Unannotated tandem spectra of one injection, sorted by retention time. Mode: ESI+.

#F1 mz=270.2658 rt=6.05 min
88.0440 <15>; 102.0611 <5>; 116.0815 <5>; 270.2650 <100>

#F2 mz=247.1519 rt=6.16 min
70.0302 <6>; 83.0290 <6>; 98.0305 <5>; 103.0262 <8>; 107.0324 <9>; 120.0546 <19>
124.0614 <100>; 125.0634 <5>; 148.0641 <46>; 154.0511 <19>; 165.0919 <9>

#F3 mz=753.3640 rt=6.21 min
194.9837 <2>; 344.1754 <1>; 558.2747 <1>; 559.2842 <1>; 577.5153 <2>; 578.5237 <5>
579.5206 <1>; 751.4872 <1>; 753.3647 <100>

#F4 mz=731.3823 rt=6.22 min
184.0523 <2>; 194.9841 <5>; 211.0640 <2>; 520.3022 <4>; 521.3008 <2>; 563.5032 <1>
591.5344 <2>; 644.0095 <4>; 675.3182 <2>; 676.3254 <2>; 714.3812 <5>; 715.3840 <3>
716.3866 <2>; 731.3824 <100>

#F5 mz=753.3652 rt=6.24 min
85.0672 <1>; 184.0552 <1>; 194.9855 <1>; 218.9034 <1>; 239.2219 <1>; 558.2768 <1>
559.2784 <1>; 577.5212 <2>; 578.5183 <6>; 579.5288 <1>; 751.3106 <1>; 751.3710 <1>
753.3630 <100>

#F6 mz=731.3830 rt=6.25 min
194.9849 <5>; 195.0648 <2>; 520.2980 <5>; 521.2949 <2>; 563.5040 <2>; 589.5178 <3>
591.5331 <4>; 644.0114 <6>; 675.3200 <5>; 676.3263 <2>; 714.3773 <7>; 715.3813 <3>
716.3870 <3>; 731.3823 <100>

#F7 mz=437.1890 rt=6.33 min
179.0476 <4>; 229.1399 <10>; 253.0925 <5>; 437.1869 <100>

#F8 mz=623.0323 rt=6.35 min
289.9302 <7>; 331.9438 <13>; 351.9514 <9>; 393.9636 <23>; 413.9701 <15>; 415.9669 <15>
455.9828 <19>; 457.9791 <7>; 475.9905 <23>; 477.9853 <36>; 540.0043 <100>; 541.0080 <9>
558.0151 <32>; 623.0317 <96>

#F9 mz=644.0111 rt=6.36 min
255.2160 <26>; 256.2238 <6>; 283.2509 <100>; 284.2546 <23>; 311.2838 <33>; 312.2893 <10>
313.1879 <4>; 313.2919 <4>; 640.5931 <14>; 641.4069 <17>; 641.5900 <15>; 642.4114 <10>
644.0054 <10>

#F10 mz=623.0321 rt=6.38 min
289.9326 <6>; 331.9441 <9>; 351.9513 <7>; 393.9638 <17>; 413.9715 <11>; 415.9671 <11>
455.9842 <15>; 457.9791 <5>; 475.9899 <17>; 477.9859 <31>; 540.0045 <90>; 541.0063 <8>
558.0160 <28>; 623.0316 <100>

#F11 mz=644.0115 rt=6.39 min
255.2169 <32>; 256.2201 <5>; 283.2504 <100>; 284.2553 <25>; 311.2847 <26>; 312.2848 <11>
640.5881 <12>; 641.4039 <10>; 641.5895 <17>; 642.4086 <6>; 644.0033 <8>

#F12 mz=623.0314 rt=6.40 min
289.9314 <6>; 331.9438 <11>; 351.9506 <7>; 393.9642 <22>; 413.9710 <12>; 415.9655 <14>
455.9832 <18>; 457.9802 <6>; 475.9902 <21>; 477.9854 <37>; 540.0034 <100>; 541.0056 <10>
558.0146 <33>; 623.0317 <98>

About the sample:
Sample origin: Micrococcus sp.
Acquired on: impact HD
Preparation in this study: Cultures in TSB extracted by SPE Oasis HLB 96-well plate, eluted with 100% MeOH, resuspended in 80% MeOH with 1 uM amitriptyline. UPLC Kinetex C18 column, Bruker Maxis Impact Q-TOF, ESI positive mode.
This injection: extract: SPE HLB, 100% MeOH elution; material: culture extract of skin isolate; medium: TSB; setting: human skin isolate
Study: Human Skin Microbiome Isolates
Tags: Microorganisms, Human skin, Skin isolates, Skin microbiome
